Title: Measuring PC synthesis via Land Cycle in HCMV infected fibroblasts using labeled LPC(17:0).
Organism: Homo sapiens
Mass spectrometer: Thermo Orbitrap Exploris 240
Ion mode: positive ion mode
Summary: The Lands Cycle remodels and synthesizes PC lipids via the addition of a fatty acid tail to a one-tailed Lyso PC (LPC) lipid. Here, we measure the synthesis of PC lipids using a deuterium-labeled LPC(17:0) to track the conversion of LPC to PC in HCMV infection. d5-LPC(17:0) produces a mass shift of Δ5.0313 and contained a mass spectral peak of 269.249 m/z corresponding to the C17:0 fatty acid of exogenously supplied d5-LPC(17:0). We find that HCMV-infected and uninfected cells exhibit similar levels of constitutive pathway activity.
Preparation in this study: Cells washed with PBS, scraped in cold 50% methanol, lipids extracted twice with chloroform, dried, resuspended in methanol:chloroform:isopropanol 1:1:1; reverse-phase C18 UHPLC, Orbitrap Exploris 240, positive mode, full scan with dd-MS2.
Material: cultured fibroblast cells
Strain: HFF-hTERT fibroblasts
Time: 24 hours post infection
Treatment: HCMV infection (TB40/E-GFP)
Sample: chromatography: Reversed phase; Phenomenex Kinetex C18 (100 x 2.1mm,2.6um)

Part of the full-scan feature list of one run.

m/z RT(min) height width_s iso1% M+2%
751.7645 9.04 2.1e5 4 44 -
676.6401 9.04 1.0e5 4 - -
810.6815 9.04 6.5e4 9 - -
876.7638 9.04 6.4e4 14 77 -
786.6364 9.04 6.3e4 9 - -
840.7276 9.04 6.1e4 3 - -
737.7489 9.06 4.3e5 5 51 -
818.7196 9.06 1.3e5 12 35 -
763.7454 9.06 1.2e5 3 - -
723.7334 9.06 8.7e4 4 - -
862.7100 9.06 7.9e4 5 - -
777.7599 9.06 7.9e4 5 - -
662.6251 9.06 7.8e4 3 - -
647.5591 9.06 6.9e4 7 - -
607.5660 9.07 1.1e5 6 - -
708.6284 9.07 1.0e5 5 - -
894.6935 9.07 7.5e4 22 - -
839.8163 9.07 7.0e4 4 - -
720.6860 9.09 5.7e5 5 61 -
760.6782 9.09 3.5e5 4 51 -
726.6967 9.09 6.3e4 6 - -
670.6706 9.10 4.0e5 4 55 -
313.2737 9.10 2.1e5 5 - -
717.7124 9.10 7.7e4 3 - -
684.6270 9.11 5.3e5 7 60 -
341.3049 9.11 3.2e5 4 23 -
763.7642 9.11 2.6e5 5 52 -
327.2893 9.11 2.3e5 4 18 -
817.7158 9.11 1.9e5 12 - -
638.5738 9.11 1.5e5 4 - -
789.7604 9.11 9.3e4 4 - -
699.6684 9.11 8.1e4 7 - -
750.6966 9.11 6.8e4 8 - -
598.5818 9.11 6.8e4 3 - -
844.6784 9.13 1.2e5 16 60 -
649.5167 9.13 1.2e5 5 53 -
670.6337 9.13 1.1e5 4 49 -
745.6700 9.13 1.0e5 4 - -
666.6029 9.13 9.8e4 7 - -
756.6869 9.13 9.6e4 3 - -
802.6677 9.13 8.0e4 27 62 -
678.6025 9.13 7.8e4 3 - -
601.5232 9.13 7.8e4 17 - -
812.6521 9.13 7.6e4 7 59 -
677.5490 9.13 6.6e4 3 - -
671.5584 9.14 6.1e4 9 - -
649.5916 9.15 2.8e5 4 59 -
689.5839 9.15 8.3e4 3 - -
631.5658 9.15 6.1e4 7 - -
690.6755 9.17 2.6e5 5 48 -
828.6913 9.17 1.0e5 5 68 -
631.6134 9.17 7.2e4 4 - -
734.6628 9.18 2.0e5 5 52 -
730.6677 9.18 1.0e5 5 49 -
906.2579 9.19 5.5e5 4 86 62
660.6263 9.21 3.4e5 4 39 -
620.6336 9.21 1.5e5 4 36 -
654.6030 9.21 8.8e4 6 - -
765.7608 9.21 6.3e4 4 - -
870.6936 9.22 2.0e5 19 - -
739.7648 9.22 1.7e5 4 47 -
704.6525 9.22 1.2e5 4 43 -
680.6548 9.22 7.3e4 4 - -
702.6368 9.22 5.9e4 4 - -
738.6968 9.22 5.5e4 5 - -
682.6704 9.24 3.5e5 4 42 -
830.6628 9.24 2.3e5 7 66 18
852.6443 9.24 1.2e5 6 36 -
659.5583 9.24 5.9e4 5 53 -
441.2978 9.24 5.5e4 25 - -
686.6417 9.26 2.5e5 4 55 -
765.7799 9.28 1.3e5 4 - -
740.6136 9.28 1.2e5 4 - -
709.7176 9.28 1.2e5 4 67 -
763.7451 9.28 1.1e5 3 - -
697.6264 9.28 8.1e4 3 - -
690.6556 9.28 7.5e4 5 - -
795.7711 9.28 7.0e4 3 - -
676.6399 9.29 6.3e5 3 41 -
777.7601 9.29 5.7e5 4 52 15
737.7488 9.29 4.2e5 4 47 -
614.6231 9.29 2.5e5 4 45 -
688.5999 9.29 2.3e5 4 45 -
776.7643 9.29 1.6e5 4 - -
694.6815 9.29 1.5e5 4 49 -
675.6453 9.29 1.3e5 3 - -
716.6328 9.29 1.0e5 3 - -
791.7758 9.29 8.5e4 4 79 -
749.7485 9.29 7.3e4 3 - -
723.7333 9.29 5.9e4 3 - -
679.4303 9.30 3.0e5 4 55 -
780.5505 9.30 1.8e5 6 50 -
734.7017 9.30 1.6e5 3 - -
710.6441 9.30 6.1e4 4 - -
605.5479 9.33 4.7e5 4 40 -
698.6416 9.33 3.2e5 4 52 -
777.7798 9.33 1.8e5 3 56 -
565.5552 9.35 5.1e5 4 44 -
583.5658 9.35 3.3e5 5 46 -
697.6077 9.35 2.1e5 5 39 -
684.6858 9.35 1.8e5 3 60 -
327.2893 9.35 1.5e5 4 - -
743.5398 9.35 1.1e5 6 57 -
831.7313 9.35 8.5e4 9 - -
399.3380 9.35 5.9e4 18 - -
283.2631 9.35 5.8e4 3 - -
691.5264 9.36 2.6e5 5 44 -
752.6755 9.36 2.5e5 4 54 -
653.5709 9.36 1.5e5 3 - -
871.6967 9.36 1.3e5 20 - -
735.5717 9.36 9.2e4 6 - -
601.4861 9.36 9.1e4 68 - -
1300.1228 9.37 5.7e5 3 90 40
1316.1352 9.37 2.3e5 3 - -
769.7065 9.37 1.9e5 5 - -
812.7493 9.37 1.6e5 4 - -
1032.8785 9.37 1.6e5 4 - -
852.6829 9.37 1.4e5 20 60 -
1023.7459 9.37 1.3e5 5 - -
880.8312 9.37 1.3e5 3 - -
843.7297 9.37 1.2e5 9 54 -
800.5224 9.37 1.2e5 4 - -
288.9219 9.37 1.1e5 62 - -
1005.7351 9.37 1.0e5 4 - -
1048.7856 9.37 9.4e4 4 - -
845.5019 9.37 8.9e4 3 - -
858.6932 9.37 8.8e4 11 - -
766.5800 9.37 7.5e4 22 - -
1159.9645 9.37 7.4e4 3 - -
813.5440 9.37 7.4e4 15 - -
686.6089 9.39 6.3e5 5 39 -
669.6135 9.39 6.0e5 5 - -
704.6907 9.39 5.7e5 5 58 17
705.5162 9.39 5.0e5 5 37 28
732.5352 9.39 4.4e5 4 46 -
783.5322 9.39 4.4e5 5 39 -
656.6180 9.39 4.0e5 5 37 -
709.5283 9.39 3.2e5 3 43 -
691.5640 9.39 2.9e5 5 39 -
728.6558 9.39 1.9e5 5 - -
700.6246 9.39 1.7e5 4 56 -
777.5150 9.39 1.7e5 6 47 -
823.8213 9.39 1.6e5 4 - -
773.5035 9.39 1.5e5 3 - -
713.5463 9.39 1.4e5 5 42 -
1189.0000 9.39 1.4e5 4 - -
730.6165 9.39 1.4e5 3 - -
851.5194 9.39 1.3e5 3 - -
690.5679 9.39 1.2e5 4 - -
693.5505 9.39 1.1e5 3 - -
767.5067 9.39 8.7e4 3 - -
738.5448 9.39 8.2e4 3 - -
574.3159 9.39 8.1e4 7 - -
769.6735 9.39 8.0e4 16 - -
904.7581 9.39 7.3e4 7 - -
420.3187 9.39 6.7e4 7 - -
841.4904 9.39 5.7e4 4 - -
1037.8341 9.40 3.8e5 5 63 -
784.7176 9.40 3.6e5 5 48 -
744.6834 9.40 1.7e5 6 54 -
814.7099 9.40 1.4e5 5 42 -
521.3665 9.40 1.1e5 6 - -
462.2656 9.40 9.6e4 11 - -
896.7090 9.40 7.8e4 15 71 -
470.3686 9.40 7.4e4 11 - -
566.5698 9.40 6.4e4 16 - -
846.2910 9.41 3.6e5 4 61 40
878.6983 9.41 1.3e5 17 49 -
748.6783 9.41 9.1e4 5 - -
520.4358 9.41 8.9e4 20 - -
722.5264 9.41 6.8e4 3 - -
702.3995 9.41 6.6e4 10 - -
402.2083 9.41 5.7e4 62 - -
634.6493 9.43 3.8e5 5 53 -
779.7759 9.43 1.2e5 3 - -
928.7582 9.43 8.6e4 13 55 -
751.5612 9.43 8.6e4 10 - -
674.6415 9.44 4.5e5 4 44 -
753.7797 9.44 2.6e5 3 41 -
716.6520 9.44 1.6e5 3 43 -
694.6701 9.44 1.2e5 4 - -
797.8061 9.44 7.5e4 4 - -
718.6679 9.45 2.3e5 4 43 -
451.4510 9.48 2.9e5 4 26 -
473.4329 9.50 2.3e5 5 32 -
696.6132 9.50 1.6e5 14 35 -
678.6757 9.50 1.2e5 5 52 -
468.4776 9.50 9.7e4 4 - -
686.6418 9.51 4.3e5 4 39 12
544.5088 9.51 3.1e5 4 41 -
549.4642 9.51 2.3e5 4 41 -
765.7799 9.51 2.0e5 5 52 -
628.6026 9.51 2.0e5 4 53 -
748.7171 9.51 1.2e5 4 46 -
273.2576 9.51 6.9e4 4 - -
791.7760 9.51 6.9e4 3 - -
980.2770 9.52 3.5e5 4 95 74
788.7093 9.52 7.3e4 4 - -
672.6650 9.55 5.8e4 3 - -
509.4564 9.58 2.6e5 6 - -
719.5584 9.58 9.3e4 5 - -
579.5710 9.58 7.0e4 3 - -
619.5635 9.58 6.6e4 3 - -
703.5843 9.59 6.4e5 6 44 11
768.7069 9.59 3.5e5 6 44 12
537.4878 9.59 1.5e5 5 34 -
477.4666 9.59 8.1e4 5 - -
725.6392 9.59 6.0e4 6 50 -
740.7122 9.60 6.6e5 4 52 15
762.6938 9.60 2.9e5 4 52 -
718.7068 9.60 1.7e5 5 52 -
841.8321 9.60 8.9e4 4 - -
656.6185 9.60 8.8e4 6 - -
856.7221 9.60 8.7e4 6 - -
494.4931 9.60 8.7e4 5 - -
661.5739 9.60 7.6e4 5 49 -
758.6990 9.60 7.4e4 5 - -
621.5813 9.62 7.4e4 5 - -
499.4485 9.62 6.6e4 4 - -
209.1172 9.63 3.9e5 12 - -
699.5957 9.65 7.0e4 4 - -
710.7017 9.66 3.8e5 5 51 10
688.6573 9.66 1.9e5 4 49 -
732.6839 9.66 1.3e5 6 51 -
767.7956 9.66 9.1e4 4 - -
690.6754 9.66 7.3e4 4 38 -
465.4665 9.67 8.6e4 3 - -
872.7093 9.67 6.7e4 19 75 -
811.8220 9.67 5.6e4 4 - -
930.7742 9.69 5.7e4 16 73 -
779.7955 9.73 1.1e5 4 49 -
678.6755 9.74 4.2e5 5 52 -
660.6651 9.74 4.0e5 4 43 10
700.6574 9.74 2.2e5 4 49 -
487.4485 9.76 1.3e5 4 44 -
465.4666 9.76 1.1e5 4 - -
920.3098 9.77 1.8e5 4 - -
921.3102 9.77 1.7e5 3 74 38
772.7144 9.81 2.1e5 4 55 -
851.8524 9.81 9.6e4 4 77 -
732.7224 9.82 4.8e5 4 57 18
780.7069 9.82 1.2e5 6 61 -
771.5716 9.82 7.9e4 5 - -
776.7092 9.82 7.9e4 4 - -
777.7123 9.82 6.3e4 3 - -
628.6026 9.82 6.3e4 3 - -
768.7067 9.84 5.9e5 6 48 16
635.5969 9.84 5.8e5 4 42 -
754.7274 9.84 4.6e5 5 47 12
740.6758 9.84 4.5e5 6 51 13
509.4563 9.84 4.3e5 6 34 -
675.5892 9.84 4.3e5 4 43 -
1054.2957 9.84 3.5e5 4 101 75
537.4877 9.84 2.7e5 5 39 -
719.5581 9.84 2.1e5 5 46 -
725.6390 9.84 1.0e5 5 51 -
508.5089 9.84 6.0e4 6 - -
830.6991 9.84 5.5e4 21 - -
670.6340 9.85 2.7e5 4 58 -
704.6909 9.87 1.7e5 4 52 -
722.7017 9.87 1.4e5 4 51 -
744.6836 9.87 1.2e5 4 61 -
825.8375 9.87 1.2e5 5 67 -
680.6910 9.88 3.3e5 4 42 -
746.6992 9.88 2.8e5 5 61 14
702.6730 9.88 6.3e4 3 - -
685.4351 9.89 6.4e4 86 47 -
685.4144 9.91 6.8e4 3 - -
722.6290 9.91 6.4e4 7 - -
760.6437 9.92 5.6e4 5 64 -
954.5961 9.93 6.5e4 7 56 -
692.6909 9.95 1.3e5 4 44 -
674.6805 9.95 1.0e5 4 40 -
572.5400 9.99 5.7e4 7 48 -
209.1172 10.00 4.3e5 30 - -
496.5088 10.02 2.3e5 4 39 -
710.6291 10.02 1.3e5 6 39 -
794.7226 10.02 1.0e5 5 40 -
580.6027 10.02 7.3e4 4 - -
724.5271 10.02 6.4e4 5 51 -
479.4823 10.03 4.5e5 4 34 6
501.4642 10.03 4.1e5 4 36 -
746.7381 10.03 1.1e5 5 42 -
768.7431 10.04 2.9e5 4 50 15
790.7251 10.04 1.2e5 5 61 -
724.7171 10.04 7.4e4 3 - -
839.8527 10.08 6.6e4 5 44 -
738.7329 10.10 3.5e5 5 60 14
694.7068 10.10 1.7e5 4 53 -
760.7146 10.10 1.4e5 5 51 -
994.3291 10.10 1.1e5 4 - -
766.7060 10.10 5.9e4 6 64 -
522.5244 10.11 4.0e5 5 39 -
505.4979 10.11 3.6e5 5 44 -
731.6156 10.11 3.5e5 5 48 11
527.4799 10.11 2.4e5 5 38 -
728.6669 10.11 1.9e5 6 16 -
995.3295 10.11 1.2e5 4 67 -
797.7415 10.11 9.1e4 7 23 -
606.6183 10.11 7.8e4 5 51 -
747.5894 10.11 6.5e4 4 - -
383.3309 10.13 1.0e5 4 - -
632.5376 10.13 7.0e4 4 - -
1128.3149 10.14 2.9e5 4 113 103
736.6445 10.17 2.6e5 5 48 -
706.7067 10.17 2.4e5 5 56 -
820.7380 10.17 2.1e5 5 55 22
688.6960 10.17 1.7e5 6 52 -
728.6885 10.17 1.2e5 6 53 -
807.8269 10.17 6.6e4 5 56 -
630.6180 10.18 2.3e5 5 44 -
741.6001 10.18 9.5e4 5 41 -
515.4798 10.19 2.8e5 4 29 -
493.4979 10.19 2.7e5 4 31 -
510.5244 10.19 1.3e5 5 - -
511.5277 10.19 7.8e4 3 - -
548.5401 10.24 1.5e5 8 44 -
531.5136 10.24 1.4e5 7 39 -
553.4955 10.24 7.8e4 7 26 -
1419.0060 10.24 7.0e4 9 84 54
800.7459 10.24 6.3e4 4 - -
724.6445 10.25 1.6e5 10 48 -
760.7533 10.25 1.2e5 5 61 -
732.7222 10.28 8.0e4 4 48 -
768.7067 10.29 2.9e5 5 53 13
537.4876 10.29 1.6e5 4 37 -
808.7381 10.29 1.5e5 11 44 -
663.6282 10.29 1.4e5 4 51 -
698.6649 10.29 1.3e5 4 49 -
782.7585 10.29 1.1e5 6 68 -
747.5894 10.29 1.0e5 4 - -
750.7325 10.29 8.5e4 4 - -
753.6696 10.29 8.0e4 4 - -
912.7637 10.29 6.4e4 23 66 -
772.7144 10.29 6.2e4 4 - -
796.7380 10.30 3.9e5 6 46 14
774.7302 10.30 2.5e5 4 52 -
853.8684 10.30 1.4e5 4 58 -
703.6205 10.30 1.3e5 4 54 -
565.5188 10.30 7.2e4 6 - -
708.7223 10.32 3.3e5 5 53 16
762.6599 10.32 2.5e5 7 55 12
730.7041 10.32 8.6e4 4 59 -
1446.0250 10.32 7.3e4 11 - -
809.8422 10.32 6.4e4 3 - -
767.6153 10.32 5.6e4 7 76 -
712.6445 10.33 2.8e5 8 - -
846.7533 10.33 1.8e5 6 53 -
541.4953 10.36 1.0e5 6 38 -
1445.0212 10.36 1.0e5 9 - -
519.5134 10.37 1.8e5 5 28 -
536.5400 10.37 1.6e5 6 41 -
720.7224 10.39 1.1e5 4 47 -
702.7115 10.39 6.9e4 5 52 -
750.6598 10.40 2.9e5 8 53 -
834.7537 10.40 2.1e5 7 61 -
755.6149 10.40 8.4e4 11 51 -
1068.3486 10.41 8.4e4 4 88 85
574.5555 10.43 7.4e4 7 45 -
557.5290 10.43 6.0e4 6 - -
1202.3336 10.44 2.4e5 5 103 108
1472.0408 10.45 5.8e4 10 - -
738.6601 10.48 6.8e5 5 51 11
822.7536 10.48 5.5e5 5 51 16
743.6155 10.48 2.3e5 5 41 -
655.5656 10.48 8.5e4 5 33 -
209.1172 10.50 4.1e5 23 - -
812.6543 10.50 1.4e5 4 78 -
808.7380 10.50 1.1e5 6 - -
896.7478 10.50 9.6e4 3 75 -
780.7067 10.50 7.1e4 8 60 -
795.6278 10.50 5.7e4 3 - -
766.7638 10.52 2.3e5 5 46 -
788.7459 10.52 8.8e4 4 - -
1471.0369 10.52 6.6e4 17 - -
914.7792 10.52 6.3e4 25 - -
722.7379 10.54 2.0e5 5 43 -
529.4954 10.55 4.8e5 5 36 -
524.5400 10.55 3.5e5 5 36 -
776.6754 10.55 2.5e5 7 49 16
860.7689 10.55 1.4e5 8 69 -
608.6340 10.55 1.3e5 3 45 -
781.6304 10.55 5.6e4 7 68 -
681.5812 10.56 1.0e5 6 58 -
716.7272 10.59 1.4e5 6 68 -
1451.9920 10.59 8.4e4 12 72 52
734.7380 10.61 2.6e5 5 63 16
660.5689 10.61 2.3e5 4 46 30
1447.0371 10.61 1.2e5 10 82 42
756.7194 10.61 1.2e5 5 53 25
632.6338 10.61 1.0e5 4 37 -
744.6626 10.61 9.3e4 4 61 -
665.5243 10.61 8.8e4 4 48 -
835.8580 10.61 7.4e4 6 78 -
555.5109 10.62 5.0e5 4 36 9
838.7854 10.62 2.9e5 6 58 -
634.6495 10.62 1.7e5 5 54 -
759.6469 10.62 1.3e5 5 - -
571.4851 10.62 5.9e4 5 - -
806.7226 10.63 1.3e5 6 44 -
